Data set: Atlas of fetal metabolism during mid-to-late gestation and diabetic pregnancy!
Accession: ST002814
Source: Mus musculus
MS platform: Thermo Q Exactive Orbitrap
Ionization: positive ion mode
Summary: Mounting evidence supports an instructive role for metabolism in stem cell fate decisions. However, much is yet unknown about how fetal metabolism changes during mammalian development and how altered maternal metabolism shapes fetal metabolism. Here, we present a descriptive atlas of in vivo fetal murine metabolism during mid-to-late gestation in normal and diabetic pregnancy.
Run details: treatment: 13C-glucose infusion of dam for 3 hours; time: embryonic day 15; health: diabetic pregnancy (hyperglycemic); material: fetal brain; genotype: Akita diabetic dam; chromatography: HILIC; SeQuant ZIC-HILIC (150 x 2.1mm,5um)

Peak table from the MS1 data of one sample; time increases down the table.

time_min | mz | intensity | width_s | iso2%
18.65 | 202.8913 | 5.3e4 | 34 | -
18.65 | 590.7766 | 3.9e4 | 14 | -
18.65 | 366.8203 | 3.6e4 | 13 | -
18.65 | 322.8308 | 3.4e4 | 27 | -
18.65 | 428.8204 | 3.1e4 | 17 | -
18.65 | 712.7135 | 2.0e4 | 10 | -
18.65 | 156.9450 | 2.0e4 | 34 | -
18.65 | 528.7765 | 1.7e4 | 21 | -
18.65 | 404.7762 | 1.1e4 | 38 | -
18.65 | 136.9458 | 9.2e3 | 27 | -
18.65 | 244.9242 | 6.9e3 | 27 | -
18.71 | 282.8385 | 1.4e5 | 34 | -
18.71 | 122.9453 | 1.4e5 | 38 | -
18.71 | 344.8385 | 7.5e4 | 30 | -
18.71 | 306.8828 | 4.8e4 | 27 | -
18.71 | 244.8827 | 4.0e4 | 27 | -
18.71 | 628.7327 | 3.1e4 | 14 | -
18.71 | 406.8388 | 2.4e4 | 24 | -
18.71 | 928.5986 | 1.5e4 | 21 | -
18.71 | 508.7931 | 7.9e3 | 13 | -
18.76 | 606.7506 | 5.1e4 | 27 | -
18.76 | 444.7945 | 4.8e4 | 27 | -
18.76 | 80.9542 | 4.7e4 | 38 | -
18.76 | 644.7065 | 4.3e4 | 31 | -
18.76 | 382.7943 | 4.0e4 | 31 | -
18.76 | 176.8651 | 3.3e4 | 27 | -
18.76 | 160.9547 | 2.7e4 | 35 | -
18.76 | 544.7508 | 2.6e4 | 31 | -
18.76 | 744.6620 | 2.5e4 | 38 | 74
18.76 | 506.7949 | 2.5e4 | 31 | -
18.76 | 706.7058 | 2.0e4 | 31 | -
18.76 | 806.6618 | 1.8e4 | 21 | -
18.76 | 160.8953 | 1.5e4 | 31 | -
18.76 | 646.7046 | 1.5e4 | 31 | -
18.76 | 482.7504 | 1.2e4 | 34 | -
18.76 | 633.7145 | 1.1e4 | 31 | -
18.76 | 946.5713 | 1.0e4 | 45 | -
18.76 | 683.6923 | 9.7e3 | 38 | -
18.76 | 626.7230 | 9.6e3 | 38 | -
18.76 | 160.9099 | 8.8e3 | 20 | -
18.76 | 122.0599 | 7.0e3 | 327 | -
18.82 | 160.9228 | 3.3e4 | 24 | -
18.82 | 524.7667 | 2.9e4 | 27 | -
18.82 | 160.9078 | 2.2e4 | 31 | -
18.82 | 608.7489 | 2.0e4 | 27 | -
18.82 | 160.9064 | 1.8e4 | 21 | -
18.82 | 94.9324 | 1.8e4 | 28 | -
18.82 | 844.6179 | 1.7e4 | 35 | -
18.82 | 160.8481 | 1.7e4 | 24 | -
18.82 | 782.6155 | 1.4e4 | 38 | -
18.82 | 691.6790 | 1.3e4 | 45 | -
18.82 | 176.8878 | 1.2e4 | 17 | -
18.82 | 582.7054 | 1.2e4 | 31 | -
18.82 | 664.6771 | 1.2e4 | 28 | -
18.82 | 753.6472 | 9.7e3 | 35 | -
18.82 | 682.6603 | 9.4e3 | 42 | -
18.82 | 602.7139 | 8.9e3 | 24 | -
18.82 | 546.7482 | 8.5e3 | 24 | -
18.82 | 653.6920 | 8.4e3 | 24 | -
18.82 | 803.6251 | 7.4e3 | 21 | -
18.82 | 78.9636 | 7.1e3 | 24 | -
18.82 | 569.7100 | 7.0e3 | 55 | -
18.87 | 360.8124 | 1.9e5 | 27 | -
18.87 | 322.8567 | 1.9e5 | 27 | -
18.87 | 288.0056 | 1.3e5 | 38 | 15
18.87 | 180.8709 | 1.2e5 | 24 | -
18.87 | 218.8652 | 1.2e5 | 27 | -
18.87 | 243.9797 | 9.7e4 | 38 | -
18.87 | 460.7683 | 9.6e4 | 31 | -
18.87 | 79.9901 | 9.6e4 | 24 | -
18.87 | 300.8104 | 9.3e4 | 27 | -
18.87 | 622.7244 | 9.1e4 | 41 | -
18.87 | 422.8126 | 8.1e4 | 27 | -
18.87 | 522.7688 | 7.0e4 | 31 | -
18.87 | 362.8102 | 6.0e4 | 27 | -
18.87 | 660.6799 | 6.0e4 | 38 | -
18.87 | 398.7684 | 5.6e4 | 31 | -
18.87 | 414.7424 | 5.5e4 | 24 | -
18.87 | 354.7784 | 4.2e4 | 27 | -
18.87 | 324.8545 | 4.0e4 | 27 | -
18.87 | 624.7228 | 3.9e4 | 38 | -
18.87 | 540.7405 | 3.8e4 | 28 | -
18.87 | 560.7242 | 3.7e4 | 52 | 47
18.87 | 722.6800 | 3.7e4 | 28 | -
18.87 | 284.8365 | 3.6e4 | 30 | -
18.87 | 462.7663 | 3.5e4 | 31 | -
18.87 | 152.9197 | 3.1e4 | 83 | -
18.87 | 662.6785 | 3.0e4 | 38 | -
18.87 | 421.1717 | 2.9e4 | 42 | -
18.87 | 194.8763 | 2.8e4 | 83 | -
18.87 | 254.8640 | 2.8e4 | 69 | -
18.87 | 222.9011 | 2.4e4 | 24 | -
18.87 | 153.9573 | 2.4e4 | 97 | -
18.87 | 860.5922 | 2.2e4 | 35 | 81
18.87 | 280.8268 | 2.0e4 | 21 | -
18.87 | 416.7403 | 2.0e4 | 28 | -
18.87 | 164.8971 | 1.8e4 | 31 | -
18.87 | 356.7764 | 1.7e4 | 28 | -
18.87 | 198.8978 | 1.6e4 | 28 | -
18.87 | 798.5909 | 1.6e4 | 38 | -
18.87 | 778.6078 | 1.6e4 | 31 | -
18.87 | 346.8363 | 1.5e4 | 31 | -
18.87 | 318.7823 | 1.5e4 | 17 | -
18.87 | 124.9434 | 1.5e4 | 30 | -
18.87 | 178.9000 | 1.4e4 | 30 | -
18.87 | 960.5467 | 1.4e4 | 38 | -
18.87 | 446.7924 | 1.4e4 | 31 | -
18.87 | 350.0058 | 1.4e4 | 28 | -
18.87 | 692.6790 | 1.4e4 | 35 | -
18.87 | 824.6353 | 1.4e4 | 31 | -
18.87 | 245.9779 | 1.4e4 | 41 | -
18.87 | 498.7241 | 1.3e4 | 31 | -
18.87 | 420.7504 | 1.3e4 | 65 | -
18.87 | 708.7044 | 1.3e4 | 17 | -
18.87 | 81.9882 | 1.3e4 | 20 | -
18.87 | 384.7922 | 1.2e4 | 35 | -
18.87 | 178.8481 | 1.2e4 | 21 | -
18.87 | 351.0977 | 1.1e4 | 21 | -
18.87 | 112.9312 | 1.1e4 | 41 | -
18.87 | 650.6876 | 1.1e4 | 28 | -
18.87 | 882.5710 | 1.1e4 | 52 | -
18.87 | 698.6344 | 1.1e4 | 35 | -
18.87 | 178.8647 | 1.1e4 | 17 | -
18.87 | 734.6692 | 1.1e4 | 35 | -
18.87 | 340.8028 | 1.0e4 | 34 | -
18.87 | 791.6350 | 1.0e4 | 35 | -
18.87 | 228.8849 | 1.0e4 | 21 | -
18.87 | 852.6014 | 9.1e3 | 21 | -
18.87 | 800.5874 | 8.8e3 | 45 | -
18.87 | 240.8858 | 8.6e3 | 41 | -
18.87 | 651.6866 | 7.6e3 | 21 | -
18.93 | 238.8748 | 2.4e5 | 24 | -
18.93 | 438.7865 | 1.7e5 | 24 | -
18.93 | 476.7423 | 1.1e5 | 31 | -
18.93 | 234.8390 | 1.0e5 | 24 | -
18.93 | 316.7842 | 1.0e5 | 24 | -
18.93 | 638.6982 | 9.5e4 | 35 | -
18.93 | 538.7425 | 8.7e4 | 31 | -
18.93 | 277.0937 | 7.5e4 | 76 | -
18.93 | 440.7844 | 6.1e4 | 21 | -
18.93 | 176.8477 | 5.9e4 | 17 | -
18.93 | 176.8115 | 5.8e4 | 21 | -
18.93 | 240.8729 | 5.3e4 | 24 | -
18.93 | 640.6966 | 5.1e4 | 31 | 42
18.93 | 478.7403 | 5.1e4 | 28 | -
18.93 | 176.8828 | 4.7e4 | 24 | -
18.93 | 94.9050 | 4.1e4 | 24 | -
18.93 | 172.9189 | 3.9e4 | 76 | -
18.93 | 760.6360 | 3.8e4 | 35 | 66
18.93 | 738.6534 | 3.6e4 | 28 | -
18.93 | 370.7524 | 3.6e4 | 28 | -
18.93 | 676.6539 | 3.5e4 | 52 | -
18.93 | 576.6981 | 3.2e4 | 31 | -
18.93 | 160.8462 | 2.4e4 | 31 | -
18.93 | 822.6362 | 2.4e4 | 35 | -
18.93 | 838.6099 | 2.3e4 | 28 | -
18.93 | 98.9260 | 2.2e4 | 28 | -
18.93 | 424.8106 | 2.2e4 | 27 | -
18.93 | 400.7664 | 2.1e4 | 31 | -
18.93 | 724.6789 | 1.9e4 | 31 | -
18.93 | 578.6964 | 1.8e4 | 35 | -
18.93 | 840.6085 | 1.6e4 | 28 | -
18.93 | 273.0724 | 1.6e4 | 52 | -
18.93 | 380.7820 | 1.6e4 | 21 | -
18.93 | 176.9064 | 1.6e4 | 24 | -
18.93 | 143.9263 | 1.6e4 | 21 | -
18.93 | 944.5749 | 1.5e4 | 24 | -
18.93 | 89.0688 | 1.5e4 | 31 | -
18.93 | 342.8264 | 1.4e4 | 21 | -
18.93 | 876.5656 | 1.4e4 | 52 | -
18.93 | 176.8901 | 1.3e4 | 18 | -
18.93 | 372.7504 | 1.3e4 | 24 | -
18.93 | 236.8372 | 1.3e4 | 14 | -
18.93 | 792.6348 | 1.3e4 | 35 | -
18.93 | 178.8101 | 1.2e4 | 14 | -
18.93 | 846.6153 | 1.2e4 | 42 | -
18.93 | 699.6667 | 1.2e4 | 31 | -
18.93 | 619.6874 | 1.2e4 | 31 | -
18.93 | 436.7235 | 1.2e4 | 21 | -
18.93 | 962.5448 | 1.2e4 | 35 | -
18.93 | 178.9362 | 1.1e4 | 21 | -
18.93 | 710.6562 | 1.1e4 | 28 | -
18.93 | 176.8621 | 1.1e4 | 17 | -
18.93 | 703.6691 | 1.1e4 | 38 | -
18.93 | 249.9454 | 1.1e4 | 62 | -
18.93 | 200.9204 | 1.0e4 | 25 | -
18.93 | 680.6529 | 1.0e4 | 42 | -
18.93 | 784.6480 | 1.0e4 | 20 | -
18.93 | 711.6565 | 1.0e4 | 42 | -
18.93 | 159.9582 | 9.8e3 | 34 | -
18.93 | 684.6915 | 9.5e3 | 35 | -
18.93 | 764.6343 | 9.3e3 | 24 | -
18.93 | 719.6432 | 9.2e3 | 31 | -
18.93 | 514.6978 | 8.8e3 | 41 | -
18.93 | 668.6654 | 8.7e3 | 31 | -
18.93 | 652.6915 | 8.6e3 | 17 | -
18.93 | 864.5900 | 8.3e3 | 28 | -
18.93 | 351.1300 | 8.1e3 | 93 | -
18.93 | 180.9853 | 7.5e3 | 28 | -
18.93 | 599.7104 | 7.3e3 | 48 | -
